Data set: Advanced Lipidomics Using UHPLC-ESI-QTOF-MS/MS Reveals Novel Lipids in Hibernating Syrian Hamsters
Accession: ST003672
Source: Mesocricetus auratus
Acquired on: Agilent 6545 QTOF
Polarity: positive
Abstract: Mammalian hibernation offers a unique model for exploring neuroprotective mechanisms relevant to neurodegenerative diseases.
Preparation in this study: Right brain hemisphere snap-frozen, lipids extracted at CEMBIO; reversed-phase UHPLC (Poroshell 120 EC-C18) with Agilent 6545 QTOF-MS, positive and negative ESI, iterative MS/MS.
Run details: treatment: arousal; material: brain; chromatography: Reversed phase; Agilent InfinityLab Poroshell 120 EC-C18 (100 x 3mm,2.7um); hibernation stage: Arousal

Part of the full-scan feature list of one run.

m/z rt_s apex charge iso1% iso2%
1169.341 748 1.5e4 1 112 -
582.582 749 2.2e4 1 44 10
906.848 749 1.1e4 1 61 20
708.698 751 1.6e4 1 48 -
637.624 751 7.1e3 1 53 15
773.644 754 2.3e4 1 46 15
732.617 754 5.3e3 1 40 -
1244.361 756 1.6e4 1 109 75
1243.360 756 1.3e4 - - -
757.650 757 2.9e5 1 44 11
699.596 757 3.2e4 1 44 14
721.577 757 9.8e3 1 44 15
872.710 758 4.8e3 1 56 -
934.879 763 6.2e3 1 64 23
1317.379 764 1.2e4 1 128 -
110.096 765 8.3e3 - - -
853.682 767 6.5e4 1 60 19
812.655 767 9.2e3 1 54 22
795.628 767 4.8e3 1 56 -
1391.397 772 9.3e3 1 135 -
127.123 772 1.2e4 - - -
951.756 772 5.4e3 1 61 24
883.734 775 5.9e3 1 60 20
665.655 779 6.4e3 1 52 19
1465.415 780 6.1e3 1 143 -
897.750 784 5.6e3 1 54 19
1540.435 789 6.1e3 1 120 104
781.703 791 4.9e3 1 50 16
911.766 794 8.9e3 1 60 22
833.733 796 5.7e3 1 62 -
921.746 797 4.0e5 1 63 17
880.718 797 4.3e4 1 62 19
863.691 797 1.5e4 1 65 17
885.672 797 1.4e4 1 63 19
901.646 797 6.2e3 1 64 29
937.796 799 5.0e3 1 64 -
821.733 804 4.8e3 1 51 -
847.749 807 6.4e3 1 52 -
809.734 814 1.4e4 1 54 17
768.708 814 6.8e3 1 51 15
124.112 815 4.9e3 - - -
835.750 817 1.0e4 1 53 -
939.810 820 1.2e4 1 74 25
861.765 820 1.1e4 1 55 -
887.780 822 4.9e3 1 64 -
823.750 827 1.5e4 1 47 17
782.723 827 6.0e3 1 52 18
849.766 831 8.5e3 1 59 -
875.781 832 7.8e3 1 56 -
967.828 833 5.2e3 1 62 23
989.806 834 6.7e3 1 65 26
837.765 842 3.1e4 1 51 15
796.739 842 1.1e4 1 55 16
941.828 843 1.9e4 1 64 22
900.801 843 4.9e3 1 66 -
915.812 844 7.7e3 1 76 27
863.781 845 1.2e4 1 59 -
889.796 846 1.1e4 1 61 20
402.357 854 8.2e3 - - -
851.781 857 2.2e4 1 61 17
810.754 858 7.2e3 1 60 22
877.796 859 6.1e3 1 64 -
943.844 872 3.6e4 1 60 19
902.817 872 7.5e3 1 62 -
917.828 873 1.5e4 1 60 22
891.812 874 1.2e4 1 63 22
865.797 875 4.3e4 1 56 15
824.770 875 1.3e4 1 54 16
829.725 875 5.3e3 1 50 18
153.139 886 4.8e3 - - -
879.812 894 8.6e3 1 58 -
919.843 912 5.2e3 1 62 28
893.828 914 1.8e4 1 56 18
852.801 915 6.5e3 1 53 19
116.144 920 6.5e3 - - -
170.154 947 1.5e4 - - -
139.123 953 1.6e4 - - -
921.859 960 1.8e4 1 64 21
880.832 961 6.3e3 1 62 19
125.107 962 3.1e4 - - -
111.092 968 2.3e4 - - -
304.300 1014 1.2e4 - - -
949.890 1016 2.1e4 1 65 20
908.864 1016 6.8e3 1 56 21
103.131 1023 6.0e3 - - -
213.009 1057 8.0e3 - - -
138.128 1075 6.8e3 - - -
241.003 1077 1.3e4 - - -
104.992 1077 5.8e3 - - -
268.998 1078 9.5e3 1 10 -
102.128 1079 8.3e4 - - -
164.921 1082 6.7e3 - - -
108.904 1083 4.9e3 - - -
